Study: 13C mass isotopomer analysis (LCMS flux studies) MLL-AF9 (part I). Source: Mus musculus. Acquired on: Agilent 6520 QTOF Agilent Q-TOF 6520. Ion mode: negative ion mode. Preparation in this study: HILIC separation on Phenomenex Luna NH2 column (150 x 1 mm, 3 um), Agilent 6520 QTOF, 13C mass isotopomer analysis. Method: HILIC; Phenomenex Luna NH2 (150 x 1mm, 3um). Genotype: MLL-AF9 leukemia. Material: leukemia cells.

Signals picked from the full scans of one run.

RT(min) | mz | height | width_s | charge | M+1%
0.19 | 134.894 | 9.1e3 | 6 | - | -
1.43 | 465.152 | 6.2e3 | 31 | - | -
1.44 | 750.544 | 3.2e4 | 43 | - | -
1.49 | 700.527 | 2.5e4 | 51 | 1 | 46
1.51 | 751.547 | 1.5e4 | 41 | 1 | 31
1.51 | 671.266 | 6.3e3 | 4 | - | -
1.53 | 449.171 | 1.7e4 | 4 | 1 | 29
1.53 | 421.142 | 9.1e3 | 5 | - | -
1.53 | 473.216 | 7.1e3 | 5 | - | -
1.53 | 407.255 | 6.6e3 | 5 | 1 | 23
1.59 | 247.040 | 2.5e4 | 10 | 1 | 12
1.59 | 345.088 | 1.2e4 | 9 | 1 | 20
1.59 | 274.050 | 7.2e3 | 10 | 1 | 18
1.64 | 258.920 | 9.8e3 | 9 | - | -
1.64 | 634.244 | 9.5e3 | 9 | 1 | 29
1.64 | 172.957 | 8.4e3 | 15 | - | -
1.66 | 616.234 | 1.3e4 | 14 | 1 | 27
1.71 | 497.253 | 7.2e3 | 10 | - | -
1.73 | 539.252 | 7.1e3 | 6 | 1 | 37
1.83 | 449.172 | 3.8e4 | 20 | 1 | 27
1.83 | 446.189 | 2.5e4 | 17 | - | -
1.83 | 165.040 | 1.2e4 | 18 | 1 | 16
1.83 | 239.059 | 1.2e4 | 19 | - | -
1.84 | 671.266 | 3.5e4 | 14 | 1 | 35
1.84 | 695.311 | 2.9e4 | 13 | 1 | 39
1.84 | 407.256 | 2.2e4 | 18 | - | -
1.86 | 389.290 | 5.1e5 | 18 | 1 | 22
1.86 | 473.217 | 7.7e4 | 16 | 1 | 29
1.86 | 431.302 | 3.0e4 | 12 | 1 | 27
1.86 | 239.058 | 1.3e4 | 11 | - | -
1.86 | 205.158 | 1.1e4 | 15 | 1 | 18
1.86 | 313.079 | 1.0e4 | 14 | 1 | 28
1.86 | 465.162 | 7.4e3 | 13 | - | -
1.88 | 255.232 | 8.7e4 | 16 | 1 | 16
1.88 | 415.305 | 1.9e4 | 19 | - | -
1.88 | 409.266 | 1.8e4 | 17 | 1 | 24
1.88 | 433.315 | 1.6e4 | 15 | 1 | 28
1.88 | 223.027 | 1.3e4 | 19 | - | -
1.88 | 437.290 | 5.9e3 | 19 | - | -
1.88 | 447.194 | 5.8e3 | 18 | 1 | 18
1.89 | 445.186 | 9.6e4 | 17 | - | -
1.89 | 421.142 | 4.8e4 | 26 | 1 | 25
1.89 | 413.269 | 6.9e3 | 13 | - | -
1.91 | 687.576 | 6.7e3 | 27 | 1 | 52
1.93 | 416.308 | 5.9e3 | 17 | - | -
1.94 | 283.263 | 6.4e5 | 19 | 1 | 19
1.94 | 776.562 | 6.9e3 | 13 | 1 | 46
1.96 | 750.544 | 1.1e5 | 12 | 1 | 46
1.96 | 700.528 | 7.2e4 | 13 | 1 | 48
1.96 | 742.539 | 3.5e4 | 13 | 1 | 45
1.96 | 715.608 | 2.7e4 | 17 | 1 | 48
1.96 | 726.543 | 2.1e4 | 14 | 1 | 49
1.96 | 728.558 | 1.6e4 | 14 | 1 | 47
1.96 | 768.554 | 7.5e3 | 14 | 1 | 50
1.98 | 417.320 | 6.2e6 | 21 | 1 | 26
1.98 | 59.014 | 8.5e5 | 21 | 1 | 2
1.98 | 564.343 | 1.9e4 | 10 | 1 | 39
1.98 | 830.625 | 8.3e3 | 11 | 1 | 56
1.99 | 846.633 | 1.1e4 | 12 | 1 | 68
1.99 | 533.396 | 5.8e3 | 10 | 1 | 48
2.01 | 599.524 | 8.2e3 | 11 | 1 | 56
2.01 | 806.595 | 7.3e3 | 23 | 1 | 60
2.01 | 435.289 | 6.9e3 | 11 | - | -
2.01 | 675.521 | 6.7e3 | 9 | - | -
2.01 | 281.247 | 6.1e3 | 21 | 1 | 22
2.03 | 426.357 | 2.0e4 | 12 | 1 | 37
2.03 | 551.343 | 1.1e4 | 13 | 1 | 48
2.03 | 706.630 | 1.0e4 | 15 | 1 | 48
2.03 | 703.564 | 9.3e3 | 9 | - | -
2.03 | 654.545 | 8.2e3 | 9 | - | -
2.04 | 445.352 | 8.0e4 | 14 | 1 | 26
2.04 | 403.306 | 6.5e4 | 24 | - | -
2.04 | 682.589 | 5.1e4 | 24 | 1 | 46
2.04 | 818.625 | 1.5e4 | 26 | 1 | 51
2.04 | 612.362 | 1.0e4 | 20 | - | -
2.04 | 625.504 | 9.5e3 | 9 | - | -
2.04 | 822.589 | 7.9e3 | 19 | - | -
2.04 | 405.308 | 7.0e3 | 18 | - | -
2.04 | 311.295 | 6.5e3 | 11 | 1 | 26
2.06 | 680.573 | 2.0e4 | 15 | 1 | 48
2.06 | 402.313 | 1.8e4 | 17 | - | -
2.06 | 601.462 | 1.8e4 | 10 | - | -
2.06 | 845.639 | 6.3e3 | 29 | - | -
2.06 | 626.555 | 6.2e3 | 9 | - | -
2.08 | 651.514 | 1.3e4 | 9 | - | -
2.08 | 687.403 | 6.2e3 | 8 | 1 | 41
2.09 | 404.308 | 2.2e4 | 20 | - | -
2.09 | 134.893 | 1.2e4 | 19 | - | -
2.09 | 681.558 | 1.0e4 | 5 | - | -
2.09 | 116.928 | 6.0e3 | 17 | - | -
2.11 | 365.245 | 1.0e5 | 34 | 1 | 21
2.11 | 656.571 | 6.8e4 | 21 | 1 | 46
2.11 | 602.526 | 4.6e4 | 14 | - | -
2.11 | 684.590 | 2.1e4 | 24 | 1 | 45
2.11 | 604.525 | 2.0e4 | 14 | 1 | 44
2.11 | 611.360 | 1.7e4 | 20 | - | -
2.13 | 393.276 | 3.9e6 | 17 | 1 | 23
2.13 | 629.484 | 3.1e4 | 14 | - | -
2.13 | 630.535 | 1.6e4 | 11 | - | -
2.13 | 842.629 | 9.7e3 | 15 | 1 | 57
2.14 | 627.476 | 4.4e4 | 10 | 1 | 42
2.14 | 663.530 | 1.0e4 | 12 | - | -
2.16 | 421.307 | 1.0e5 | 17 | 1 | 26
2.18 | 491.342 | 2.4e4 | 9 | 1 | 42
2.18 | 653.489 | 2.2e4 | 9 | - | -
2.18 | 654.505 | 9.3e3 | 9 | - | -
2.18 | 435.322 | 7.5e3 | 13 | 1 | 30
2.19 | 527.316 | 1.9e4 | 10 | 1 | 41
2.19 | 690.635 | 1.0e4 | 19 | 1 | 57
2.21 | 655.508 | 3.5e4 | 14 | - | -
2.21 | 587.319 | 1.5e4 | 15 | 1 | 49
2.21 | 689.551 | 7.0e3 | 15 | - | -
2.23 | 666.594 | 5.0e4 | 16 | 1 | 47
2.24 | 459.365 | 5.8e3 | 13 | 1 | 36
2.26 | 473.383 | 2.8e4 | 10 | 1 | 31
2.28 | 441.131 | 2.3e5 | 7 | 1 | 32
2.28 | 449.339 | 1.2e5 | 7 | 1 | 26
2.28 | 677.547 | 7.8e4 | 15 | 1 | 52
2.28 | 631.508 | 4.0e4 | 12 | 1 | 42
2.28 | 955.972 | 3.4e4 | 15 | 1 | 19
2.28 | 233.154 | 3.4e4 | 4 | 1 | 16
2.28 | 635.207 | 1.9e4 | 9 | 1 | 52
2.28 | 996.011 | 1.8e4 | 16 | 1 | 24
2.28 | 641.572 | 1.3e4 | 22 | 1 | 63
2.28 | 681.545 | 1.2e4 | 8 | - | -
2.28 | 119.035 | 1.1e4 | 14 | - | -
2.28 | 515.150 | 1.1e4 | 8 | 1 | 36
2.28 | 659.547 | 9.1e3 | 7 | 1 | 53
2.28 | 395.094 | 8.8e3 | 5 | - | -
2.28 | 323.071 | 7.1e3 | 8 | 1 | 31
2.28 | 705.551 | 6.7e3 | 19 | - | -
2.29 | 405.155 | 1.1e5 | 8 | 1 | 32
2.29 | 285.097 | 3.0e4 | 8 | 1 | 23
2.29 | 467.312 | 2.4e4 | 33 | 1 | 29
2.29 | 701.585 | 2.2e4 | 14 | 1 | 59
2.29 | 321.074 | 2.0e4 | 9 | - | -
2.29 | 599.231 | 1.7e4 | 9 | 1 | 51
2.29 | 425.303 | 1.6e4 | 19 | - | -
2.29 | 635.487 | 1.1e4 | 7 | 1 | 46
2.29 | 479.172 | 1.0e4 | 8 | 1 | 42
2.29 | 359.116 | 9.0e3 | 12 | - | -
2.29 | 453.328 | 6.8e3 | 12 | - | -
2.29 | 427.302 | 6.4e3 | 15 | - | -
2.29 | 239.127 | 5.9e3 | 14 | - | -
2.31 | 519.110 | 3.7e4 | 4 | 1 | 38
2.31 | 271.100 | 2.4e4 | 5 | 1 | 21
2.31 | 465.296 | 1.3e4 | 7 | - | -
2.31 | 271.153 | 1.3e4 | 5 | - | -
2.31 | 525.144 | 1.2e4 | 5 | 1 | 37
2.31 | 501.098 | 1.0e4 | 5 | 1 | 35
2.31 | 723.480 | 6.2e3 | 4 | 2 | 88
2.31 | 659.199 | 5.8e3 | 6 | 1 | 53
2.33 | 530.302 | 2.5e5 | 7 | 1 | 28
2.33 | 235.180 | 3.3e4 | 4 | - | -
2.33 | 557.326 | 2.3e4 | 6 | - | -
2.33 | 528.289 | 2.0e4 | 6 | - | -
2.33 | 506.324 | 1.7e4 | 6 | 1 | 28
2.33 | 478.296 | 6.1e3 | 5 | - | -
2.34 | 554.346 | 3.6e5 | 5 | 1 | 28
2.34 | 480.309 | 7.8e4 | 6 | 1 | 27
2.34 | 566.381 | 3.3e4 | 6 | 1 | 30
2.34 | 552.331 | 2.3e4 | 5 | 1 | 32
2.34 | 581.364 | 2.3e4 | 5 | - | -
2.34 | 255.232 | 2.0e4 | 7 | - | -
2.34 | 526.317 | 1.6e4 | 5 | - | -
2.34 | 502.271 | 1.1e4 | 7 | 1 | 28
2.34 | 1025.639 | 1.1e4 | 5 | 1 | 51
2.34 | 391.287 | 8.2e3 | 6 | 1 | 31
2.34 | 538.348 | 6.7e3 | 5 | - | -
2.34 | 588.262 | 6.6e3 | 7 | - | -
2.36 | 582.377 | 1.5e5 | 5 | 1 | 30
2.36 | 558.331 | 1.2e5 | 8 | 1 | 29
2.36 | 540.366 | 1.1e5 | 6 | 1 | 29
2.36 | 388.154 | 3.4e4 | 7 | 1 | 27
2.36 | 508.340 | 3.2e4 | 7 | 1 | 32
2.36 | 542.343 | 2.7e4 | 6 | 1 | 32
2.36 | 1053.665 | 1.0e4 | 6 | 1 | 60
2.36 | 1011.654 | 6.4e3 | 5 | 1 | 61
2.38 | 516.321 | 8.9e4 | 8 | 1 | 26
2.38 | 466.328 | 3.3e4 | 7 | 1 | 32
2.39 | 568.393 | 1.7e4 | 5 | - | -
2.41 | 277.058 | 9.5e3 | 8 | 1 | 15
2.41 | 546.348 | 8.0e3 | 6 | 1 | 27
2.41 | 332.058 | 7.6e3 | 7 | - | -
2.41 | 545.353 | 6.7e3 | 5 | - | -
2.41 | 494.358 | 5.8e3 | 6 | 1 | 30
2.43 | 390.169 | 7.5e3 | 8 | 1 | 32
2.43 | 782.511 | 6.9e3 | 13 | 1 | 47
2.44 | 489.277 | 6.0e3 | 6 | 1 | 36
2.46 | 751.546 | 1.4e4 | 30 | 1 | 38
2.46 | 473.281 | 1.0e4 | 7 | 1 | 32
2.46 | 842.625 | 8.5e3 | 31 | 1 | 54
2.48 | 421.226 | 1.2e5 | 7 | 1 | 23
2.48 | 701.531 | 8.9e3 | 30 | - | -
2.48 | 653.300 | 7.3e3 | 7 | 1 | 36
2.51 | 111.019 | 9.0e3 | 15 | - | -
2.51 | 337.205 | 6.6e3 | 6 | 1 | 16
2.51 | 321.209 | 6.4e3 | 7 | 1 | 20
2.53 | 423.300 | 7.8e3 | 6 | 1 | 26
2.53 | 307.194 | 7.4e3 | 6 | - | -
